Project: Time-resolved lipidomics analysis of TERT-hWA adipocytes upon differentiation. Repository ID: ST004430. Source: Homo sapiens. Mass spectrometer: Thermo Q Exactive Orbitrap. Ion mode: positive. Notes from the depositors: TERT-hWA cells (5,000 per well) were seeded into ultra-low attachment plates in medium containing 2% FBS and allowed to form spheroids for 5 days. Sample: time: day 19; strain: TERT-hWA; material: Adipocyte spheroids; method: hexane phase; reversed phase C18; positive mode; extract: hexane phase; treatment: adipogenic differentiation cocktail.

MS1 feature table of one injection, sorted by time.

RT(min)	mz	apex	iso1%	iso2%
29.75	300.254	3.8e4	-	-
29.80	276.217	6.2e4	-	-
29.80	538.145	4.8e4	-	-
29.84	269.174	9.4e4	-	-
29.84	325.163	7.1e4	-	-
29.84	377.269	4.8e4	-	-
29.84	553.198	4.5e4	-	-
29.84	379.253	4.4e4	-	-
29.89	773.275	4.7e4	-	-
29.89	520.438	4.5e4	-	-
29.93	434.781	6.5e4	-	-
29.93	289.178	5.4e4	-	-
29.93	369.298	4.9e4	-	-
29.93	419.352	4.5e4	-	-
29.93	365.346	3.9e4	-	-
29.97	369.189	5.2e4	-	-
29.97	284.222	4.9e4	-	-
30.06	524.835	5.9e4	-	-
30.11	488.395	4.6e4	-	-
30.15	317.194	5.0e4	-	-
30.15	415.317	4.7e4	-	-
30.19	304.300	5.7e4	-	-
30.19	258.171	5.6e4	-	-
30.19	551.853	4.4e4	-	-
30.19	295.263	4.3e4	-	-
30.24	437.346	6.0e4	-	-
30.28	432.281	5.0e4	-	-
30.33	366.253	5.1e4	-	-
30.33	385.184	4.9e4	-	-
30.37	253.180	1.4e5	-	-
30.37	306.944	9.6e4	-	-
30.37	308.941	9.3e4	-	-
30.37	297.131	5.7e4	-	-
30.37	402.358	5.2e4	-	-
30.37	638.657	4.6e4	-	-
30.37	384.347	4.6e4	-	-
30.37	456.231	4.3e4	-	-
30.42	305.253	1.5e5	-	-
30.42	427.847	8.7e4	-	-
30.42	295.116	5.1e4	-	-
30.42	751.563	4.6e4	-	-
30.46	485.360	6.0e4	-	-
30.46	454.294	5.0e4	-	-
30.46	477.906	4.9e4	-	-
30.46	361.856	4.8e4	-	-
30.46	761.221	4.4e4	-	-
30.46	343.173	4.3e4	-	-
30.46	536.861	4.1e4	-	-
30.51	466.876	1.5e5	-	-
30.51	299.147	1.3e5	-	-
30.55	251.127	1.1e5	-	-
30.55	335.256	6.4e4	-	-
30.55	773.276	4.9e4	-	-
30.60	342.869	2.3e5	-	-
30.60	377.269	5.3e4	-	-
30.60	415.878	4.8e4	-	-
30.60	458.844	4.5e4	-	-
30.64	330.900	1.8e5	-	-
30.64	368.265	5.4e4	-	-
30.68	285.131	8.6e4	-	-
30.68	468.816	7.7e4	-	-
30.68	287.147	4.1e4	-	-
30.68	310.200	4.0e4	-	-
30.68	379.253	3.9e4	-	-
30.73	389.347	6.0e4	-	-
30.73	311.220	5.6e4	-	-
30.73	468.873	5.4e4	-	-
30.73	666.688	5.1e4	-	-
30.73	322.187	5.0e4	-	-
30.73	285.169	4.3e4	-	-
30.77	390.856	4.3e4	-	-
30.77	832.242	4.2e4	-	-
30.82	301.901	1.3e5	-	-
30.82	838.840	4.4e4	-	-
30.86	412.854	1.8e5	-	-
30.86	274.189	5.5e4	-	-
30.86	272.222	4.6e4	-	-
30.91	269.136	1.3e5	-	-
30.91	327.179	5.7e4	-	-
30.91	638.657	5.6e4	-	-
30.91	371.101	4.9e4	-	-
30.91	387.136	4.5e4	-	-
30.95	341.158	6.7e4	-	-
30.99	469.330	1.5e5	-	-
30.99	287.962	8.4e4	-	-
30.99	366.253	5.5e4	-	-
30.99	385.185	4.1e4	-	-
31.04	328.012	2.3e5	-	-
31.04	292.285	1.3e5	-	-
31.04	309.168	5.7e4	-	-
31.04	317.136	5.3e4	-	-
31.04	349.237	5.0e4	-	-
31.04	307.225	4.8e4	-	-
31.04	281.211	4.4e4	-	-
31.04	702.537	4.4e4	-	-
31.08	394.302	7.8e4	-	-
31.08	585.376	5.1e4	-	-
31.13	520.437	5.0e4	-	-
31.13	504.348	5.0e4	-	-
31.13	284.222	4.9e4	-	-
31.13	256.080	4.6e4	-	-
31.17	399.250	9.3e4	-	-
31.17	772.275	8.3e4	-	-
31.17	615.581	4.5e4	-	-
31.17	293.136	4.4e4	-	-
31.17	429.320	4.4e4	-	-
31.17	377.269	4.1e4	-	-
31.22	251.163	9.7e4	-	-
31.22	316.212	5.7e4	-	-
31.22	751.563	4.8e4	-	-
31.26	425.215	1.1e5	-	-
31.26	686.440	1.0e5	-	-
31.26	402.825	9.4e4	-	-
31.26	374.327	4.0e4	-	-
31.30	283.152	9.6e4	-	-
31.30	585.450	6.6e4	-	-
31.30	371.885	6.0e4	-	-
31.35	478.928	6.0e4	-	-
31.35	326.342	4.9e4	-	-
31.35	330.170	4.6e4	-	-
31.35	553.199	4.2e4	-	-
31.39	317.305	6.4e4	-	-
31.39	298.246	5.3e4	-	-
31.39	738.826	4.9e4	-	-
31.44	295.116	5.4e4	-	-
31.44	601.472	4.9e4	-	-
31.48	497.831	5.4e4	-	-
31.48	483.866	4.0e4	-	-
31.48	378.901	3.6e4	-	-
31.53	410.857	2.7e5	-	-
31.53	555.467	7.6e4	-	-
31.53	361.856	5.1e4	-	-
31.53	264.853	4.5e4	-	-
31.57	420.969	9.0e4	-	-
31.57	345.898	4.9e4	-	-
31.57	410.940	4.8e4	-	-
31.61	398.888	1.8e5	-	-
31.61	584.474	1.3e5	-	-
31.61	335.175	1.0e5	-	-
31.61	750.794	8.0e4	-	-
31.61	480.159	6.6e4	-	-
31.61	369.189	5.5e4	-	-
31.61	406.786	5.0e4	-	-
31.61	773.275	4.6e4	-	-
31.61	315.150	4.2e4	-	-
31.66	478.845	2.2e5	-	-
31.66	329.158	8.0e4	-	-
31.66	538.801	6.9e4	-	-
31.66	493.894	5.4e4	-	-
31.66	761.222	5.2e4	-	-
31.66	432.281	5.0e4	-	-
31.70	568.326	6.6e4	-	-
31.70	289.178	6.5e4	-	-
31.70	468.873	5.8e4	-	-
31.74	369.888	1.8e5	-	-
31.74	400.828	9.7e4	-	-
31.74	616.816	9.2e4	-	-
31.74	278.269	5.6e4	-	-
31.79	391.108	9.5e4	-	-
31.79	560.522	6.7e4	-	-
31.79	429.844	5.8e4	-	-
31.79	300.217	4.3e4	-	-
31.83	685.437	2.0e5	-	-
31.83	614.819	1.4e5	-	-
31.83	271.116	1.2e5	-	-
31.83	276.879	8.7e4	-	-
31.83	615.488	6.4e4	-	-
31.83	548.377	6.1e4	-	-
31.83	325.292	4.9e4	-	-
31.88	541.451	6.3e4	-	-
31.88	356.389	4.8e4	-	-
31.88	702.537	4.3e4	-	-
31.92	344.866	1.5e5	-	-
31.92	323.147	6.0e4	-	-
31.92	336.202	5.8e4	-	-
31.92	320.244	5.5e4	-	-
31.92	415.317	5.5e4	-	-
31.92	429.319	5.3e4	-	-
31.92	470.333	5.0e4	-	-
31.97	614.484	1.9e5	-	-
31.97	437.876	1.7e5	-	-
31.97	567.322	1.5e5	-	-
31.97	331.223	9.7e4	-	-
31.97	352.983	7.8e4	-	-
31.97	588.553	6.5e4	-	-
31.97	606.788	6.5e4	-	-
32.01	322.187	4.9e4	-	-
32.05	309.204	2.8e5	-	-
32.05	293.173	9.2e4	-	-
32.05	283.226	6.7e4	-	-
32.05	465.378	5.9e4	-	-
32.05	886.768	4.3e4	-	-
32.10	480.841	1.5e5	-	-
32.10	252.998	1.3e5	-	-
32.10	602.851	9.3e4	-	-
32.10	253.142	8.6e4	-	-
32.10	325.199	6.9e4	-	-
32.10	385.184	5.0e4	-	-
32.10	304.176	4.8e4	-	-
32.10	317.136	4.7e4	-	-
32.14	559.518	1.5e5	-	-
32.14	267.158	1.1e5	-	-
32.14	311.147	8.9e4	-	-
32.14	429.262	7.9e4	-	-
32.14	385.154	7.3e4	-	-
32.14	592.821	6.0e4	-	-
32.14	604.791	5.3e4	-	-
32.14	272.222	5.2e4	-	-
32.14	297.131	5.1e4	-	-
32.14	385.292	4.7e4	-	-
32.14	284.222	4.5e4	-	-
32.14	761.221	4.1e4	-	-
32.19	587.549	1.5e5	-	-
32.19	349.060	1.2e5	-	-
32.19	442.303	9.9e4	-	-
32.19	309.131	5.1e4	-	-
32.19	701.256	4.9e4	-	-
32.23	546.832	1.8e5	-	-
32.23	328.358	1.2e5	-	-
32.23	507.860	5.9e4	-	-
32.23	311.295	4.9e4	-	-
32.28	470.813	8.2e4	-	-
32.28	265.142	8.0e4	-	-
32.28	434.781	5.3e4	-	-
32.28	485.360	5.3e4	-	-
32.32	284.994	1.2e5	-	-
32.32	255.121	6.6e4	-	-
32.32	252.181	4.9e4	-	-
32.32	406.786	4.5e4	-	-
32.32	386.282	4.3e4	-	-
32.36	393.298	2.8e5	-	-
32.36	563.822	6.4e4	-	-
32.36	631.810	5.3e4	-	-
32.36	308.207	5.2e4	-	-
32.36	363.311	4.4e4	-	-
32.36	422.290	4.4e4	-	-
32.36	291.194	4.1e4	-	-
32.36	384.347	3.9e4	-	-
32.41	336.129	2.0e5	-	-
32.41	682.807	1.0e5	-	-
32.41	709.826	8.1e4	-	-
32.41	385.235	8.1e4	-	-
32.41	455.314	7.7e4	-	-
32.41	385.776	7.2e4	-	-
32.41	536.804	6.8e4	-	-
32.41	463.132	5.7e4	-	-
32.41	267.232	5.2e4	-	-
32.41	334.837	5.2e4	-	-
32.41	368.265	5.1e4	-	-
32.41	672.778	5.0e4	-	-
32.45	350.987	1.7e5	-	-
32.45	505.864	1.5e5	-	-
32.45	268.176	6.7e4	-	-
32.45	281.136	6.3e4	-	-
32.45	439.872	6.1e4	-	-
32.45	305.172	5.2e4	-	-
32.50	534.864	1.4e5	-	-
32.50	573.851	1.2e5	-	-
32.50	548.829	1.2e5	-	-
32.50	641.838	8.9e4	-	-
32.50	327.142	7.9e4	-	-
32.50	388.255	7.0e4	-	-
32.50	571.435	5.3e4	-	-
32.50	560.423	5.1e4	-	-
32.50	702.537	5.0e4	-	-
32.54	311.929	2.2e5	-	-
32.54	348.991	1.9e5	-	-
32.54	281.173	1.6e5	-	-
32.54	400.298	8.4e4	-	-
32.54	684.804	7.9e4	-	-
32.54	818.782	6.3e4	-	-
32.54	462.147	5.7e4	-	-
32.54	738.826	5.5e4	-	-
32.54	432.281	5.5e4	-	-
32.59	354.895	2.7e5	-	-
32.59	583.880	2.6e5	-	-
32.59	365.106	2.4e5	-	-
32.59	896.797	2.3e5	-	-
32.59	558.858	2.3e5	-	-
32.59	651.868	2.1e5	-	-
32.59	612.880	2.0e5	-	-
32.59	626.845	1.7e5	-	-
32.59	719.854	1.6e5	-	-
32.59	457.277	1.6e5	-	-
32.59	269.210	1.5e5	-	-
32.59	277.911	1.5e5	-	-
32.59	762.820	1.4e5	-	-
32.59	261.110	1.4e5	-	-
32.59	748.855	1.3e5	-	-
32.59	443.335	1.2e5	-	-
32.59	399.309	1.2e5	-	-
32.59	379.250	1.2e5	-	-
32.59	830.808	1.2e5	-	-
32.59	286.908	1.1e5	-	-
32.59	332.331	9.2e4	-	-
32.59	313.162	8.9e4	-	-
32.59	355.282	8.4e4	-	-
32.59	304.300	7.9e4	-	-
32.59	269.075	7.4e4	-	-
32.59	557.349	7.4e4	-	-
32.59	429.320	6.9e4	-	-
32.59	368.425	6.6e4	-	-
32.59	608.386	6.5e4	-	-
32.59	295.152	6.5e4	-	-
32.59	564.359	6.1e4	-	-
32.59	369.298	5.5e4	-	-
32.63	839.341	3.0e5	-	-
32.63	805.346	2.9e5	-	-
32.63	765.837	2.8e5	-	-
32.63	259.152	2.7e5	-	-
32.63	1144.784	2.7e5	-	-
32.63	669.372	2.6e5	-	-
32.63	284.331	2.5e5	-	-
32.63	697.850	2.4e5	-	-
32.63	799.831	2.4e5	-	-
32.63	873.335	2.4e5	-	-
32.63	270.978	2.4e5	-	-
32.63	833.825	2.4e5	-	-
32.63	901.812	2.3e5	-	-
32.63	257.136	2.1e5	-	-
32.63	867.819	2.0e5	-	-
32.63	315.178	2.0e5	-	-
32.63	317.115	1.8e5	-	-
32.63	635.378	1.8e5	-	-
32.63	680.867	1.7e5	-	-
32.63	964.785	1.7e5	-	-
32.63	935.806	1.6e5	-	-
32.63	663.856	1.6e5	-	-
32.63	445.289	1.6e5	-	-
32.63	969.799	1.5e5	-	-
32.63	629.863	1.5e5	-	-
32.63	694.833	1.5e5	-	-
32.63	413.885	1.4e5	-	-
32.63	1032.772	1.4e5	-	-
32.63	1003.792	1.4e5	-	-
32.63	359.241	1.3e5	-	-
32.63	467.302	1.3e5	-	-
32.63	331.210	1.3e5	-	-
32.63	474.941	1.2e5	-	-
32.63	261.131	1.2e5	-	-
32.63	406.953	1.2e5	-	-
32.63	855.827	1.2e5	-	-
32.63	787.841	1.2e5	-	-
32.63	813.337	1.2e5	-	-
32.63	481.873	1.1e5	-	-
32.63	345.898	1.1e5	-	-
32.63	816.842	1.1e5	-	-
32.63	301.162	1.1e5	-	-
32.63	1037.786	1.1e5	-	-
32.63	779.343	1.1e5	-	-
32.63	271.152	1.0e5	-	-
32.63	328.114	9.8e4	-	-
32.63	1071.781	9.6e4	-	-
32.63	895.828	8.5e4	-	-
32.63	610.915	8.0e4	-	-
32.63	287.147	8.0e4	-	-
32.63	678.903	7.9e4	-	-
32.63	271.189	7.5e4	-	-
32.63	759.853	7.5e4	-	-
32.63	549.861	7.4e4	-	-
32.63	317.194	7.0e4	-	-
32.63	725.858	6.7e4	-	-
32.63	589.853	6.6e4	-	-
32.63	624.930	6.5e4	-	-
32.63	305.158	5.4e4	-	-
32.63	334.223	5.3e4	-	-
32.63	414.184	5.3e4	-	-
32.67	718.838	2.9e5	-	-
32.67	572.847	2.6e5	-	-
32.67	351.100	2.5e5	-	-
32.67	640.834	2.4e5	-	-
32.67	846.826	2.2e5	51	-
32.67	880.820	2.2e5	-	-
32.67	786.826	2.0e5	-	-
32.67	710.851	2.0e5	-	-
32.67	744.845	1.9e5	75	-
32.67	948.808	1.9e5	-	-
32.67	854.813	1.9e5	-	-
32.67	708.821	1.8e5	-	-
32.67	914.814	1.6e5	84	-
32.67	1016.795	1.5e5	-	-
32.67	922.801	1.5e5	-	-
32.67	982.802	1.4e5	-	-
32.67	255.978	1.4e5	-	-
32.67	776.807	1.4e5	-	-
32.67	1050.790	1.3e5	-	-
32.67	807.822	1.3e5	54	-
32.67	844.795	1.2e5	-	-
32.67	773.829	1.2e5	-	-
32.67	358.251	1.1e5	-	-
32.67	1058.776	1.1e5	-	-
32.67	542.929	1.1e5	-	-
32.67	977.788	1.1e5	-	-
32.67	739.836	1.1e5	-	-
32.67	943.796	1.0e5	-	-
32.67	264.929	1.0e5	-	-
32.67	671.848	9.1e4	-	-
32.67	468.891	8.2e4	-	-
32.67	705.842	8.2e4	-	-
32.67	1011.783	6.9e4	-	-
